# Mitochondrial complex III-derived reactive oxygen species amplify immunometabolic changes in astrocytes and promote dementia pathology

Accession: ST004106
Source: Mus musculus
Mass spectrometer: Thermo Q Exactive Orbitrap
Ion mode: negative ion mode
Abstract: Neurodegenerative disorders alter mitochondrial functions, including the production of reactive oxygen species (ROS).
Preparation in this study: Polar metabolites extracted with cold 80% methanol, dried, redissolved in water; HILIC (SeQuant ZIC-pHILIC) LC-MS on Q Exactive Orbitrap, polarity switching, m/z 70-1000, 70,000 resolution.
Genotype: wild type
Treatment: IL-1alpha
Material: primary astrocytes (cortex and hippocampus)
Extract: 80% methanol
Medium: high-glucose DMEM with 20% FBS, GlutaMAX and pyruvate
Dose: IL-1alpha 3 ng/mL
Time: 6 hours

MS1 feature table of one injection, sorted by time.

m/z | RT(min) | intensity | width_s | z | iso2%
157.014 | 6.50 | 2.9e4 | 95 | - | -
320.971 | 6.50 | 2.3e4 | 81 | - | -
201.035 | 6.52 | 5.4e4 | 23 | - | -
322.114 | 6.52 | 4.1e4 | 13 | - | -
226.083 | 6.52 | 3.3e4 | 14 | - | -
122.025 | 6.54 | 3.4e5 | 47 | - | -
262.093 | 6.54 | 2.7e4 | 44 | - | -
187.109 | 6.54 | 2.5e4 | 11 | - | -
220.065 | 6.56 | 5.4e4 | 15 | - | -
141.012 | 6.56 | 2.9e4 | 21 | - | -
147.045 | 6.58 | 2.4e5 | 5 | - | -
357.061 | 6.58 | 1.5e5 | 13 | 1 | -
162.023 | 6.58 | 6.5e4 | 16 | - | -
188.092 | 6.58 | 3.8e4 | 16 | - | -
298.069 | 6.58 | 2.9e4 | 10 | - | -
227.997 | 6.60 | 3.9e4 | 19 | - | -
178.027 | 6.60 | 3.7e4 | 13 | - | -
158.046 | 6.62 | 1.1e5 | 22 | - | -
612.100 | 6.62 | 4.3e4 | 19 | - | -
590.105 | 6.62 | 2.9e4 | 9 | - | -
211.061 | 6.62 | 2.3e4 | 11 | - | -
114.056 | 6.64 | 1.4e5 | 16 | - | -
449.096 | 6.64 | 7.5e4 | 16 | - | -
552.092 | 6.64 | 5.8e4 | 16 | 1 | -
404.060 | 6.64 | 4.2e4 | 14 | - | -
486.063 | 6.64 | 2.6e4 | 14 | - | -
530.097 | 6.66 | 9.0e4 | 17 | - | -
635.155 | 6.66 | 5.6e4 | 11 | - | -
132.057 | 6.66 | 3.5e4 | 116 | - | -
130.014 | 6.66 | 2.9e4 | 275 | - | -
718.160 | 6.66 | 2.5e4 | 10 | - | -
107.050 | 6.66 | 2.4e4 | 15 | - | -
179.035 | 6.69 | 2.6e5 | 15 | 1 | -
222.030 | 6.69 | 1.6e5 | 19 | 1 | 34
351.132 | 6.69 | 1.4e5 | 15 | 1 | -
186.041 | 6.69 | 7.0e4 | 12 | - | -
72.009 | 6.69 | 3.3e4 | 30 | - | -
391.060 | 6.69 | 2.4e4 | 11 | - | -
411.141 | 6.71 | 1.9e5 | 11 | 1 | -
204.064 | 6.71 | 1.4e5 | 10 | - | -
165.069 | 6.71 | 1.2e5 | 12 | - | -
158.910 | 6.71 | 9.4e4 | 9 | - | -
493.144 | 6.71 | 8.1e4 | 12 | 1 | -
364.042 | 6.71 | 6.0e4 | 14 | 1 | -
114.936 | 6.71 | 4.9e4 | 16 | - | -
575.146 | 6.71 | 4.8e4 | 11 | - | -
328.077 | 6.71 | 4.4e4 | 14 | - | -
636.157 | 6.71 | 3.7e4 | 11 | - | -
450.092 | 6.71 | 3.7e4 | 19 | - | -
153.067 | 6.71 | 2.3e4 | 281 | - | -
156.912 | 6.73 | 2.2e5 | 5 | - | -
249.049 | 6.73 | 1.5e5 | 16 | - | -
470.089 | 6.73 | 1.5e5 | 17 | 1 | 12
448.094 | 6.73 | 1.5e5 | 17 | - | -
282.038 | 6.73 | 8.2e4 | 11 | - | -
553.152 | 6.73 | 6.0e4 | 12 | 1 | -
112.922 | 6.73 | 4.6e4 | 14 | - | -
260.059 | 6.73 | 4.5e4 | 12 | - | -
309.057 | 6.73 | 3.2e4 | 14 | - | -
717.158 | 6.73 | 3.2e4 | 12 | - | -
116.025 | 6.73 | 2.5e4 | 91 | - | -
446.044 | 6.73 | 2.5e4 | 14 | - | -
531.099 | 6.75 | 4.6e4 | 19 | - | -
262.048 | 6.75 | 3.1e4 | 15 | - | -
292.067 | 6.75 | 2.9e4 | 12 | - | -
252.087 | 6.75 | 2.4e4 | 12 | - | -
217.108 | 6.77 | 3.4e4 | 39 | - | -
156.998 | 6.77 | 3.0e4 | 33 | - | -
532.095 | 6.77 | 2.8e4 | 16 | - | -
162.056 | 6.77 | 2.5e4 | 108 | - | -
222.077 | 6.79 | 7.8e4 | 14 | - | -
334.078 | 6.79 | 3.7e4 | 11 | - | -
507.042 | 6.79 | 2.3e4 | 9 | - | -
201.035 | 6.81 | 5.9e4 | 15 | - | -
267.090 | 6.81 | 5.7e4 | 14 | - | -
201.040 | 6.81 | 2.6e4 | 21 | - | -
130.080 | 6.83 | 1.2e5 | 15 | - | -
160.907 | 6.83 | 3.1e4 | 12 | - | -
187.061 | 6.83 | 2.6e4 | 18 | - | -
393.026 | 6.83 | 2.4e4 | 6 | - | -
130.081 | 6.85 | 1.9e5 | 13 | - | -
317.148 | 6.85 | 6.8e4 | 10 | - | -
371.031 | 6.85 | 4.6e4 | 13 | - | -
377.156 | 6.85 | 4.5e4 | 13 | - | -
87.006 | 6.85 | 4.5e4 | 15 | - | -
172.830 | 6.85 | 2.2e4 | 7 | - | -
229.020 | 6.87 | 3.2e5 | 15 | 1 | 18
169.011 | 6.87 | 1.2e5 | 16 | - | -
311.023 | 6.87 | 8.4e4 | 18 | - | -
168.999 | 6.87 | 4.8e4 | 16 | - | -
120.020 | 6.87 | 2.5e4 | 340 | - | -
127.001 | 6.89 | 1.4e5 | 197 | - | -
130.127 | 6.89 | 6.4e4 | 5 | - | -
136.015 | 6.89 | 3.2e4 | 113 | - | -
240.085 | 6.89 | 2.8e4 | 10 | - | -
486.144 | 6.89 | 2.8e4 | 9 | - | -
218.139 | 6.89 | 2.7e4 | 12 | - | -
166.014 | 6.89 | 2.7e4 | 61 | - | -
181.025 | 6.89 | 2.4e4 | 126 | - | -
160.061 | 6.91 | 1.2e5 | 15 | - | -
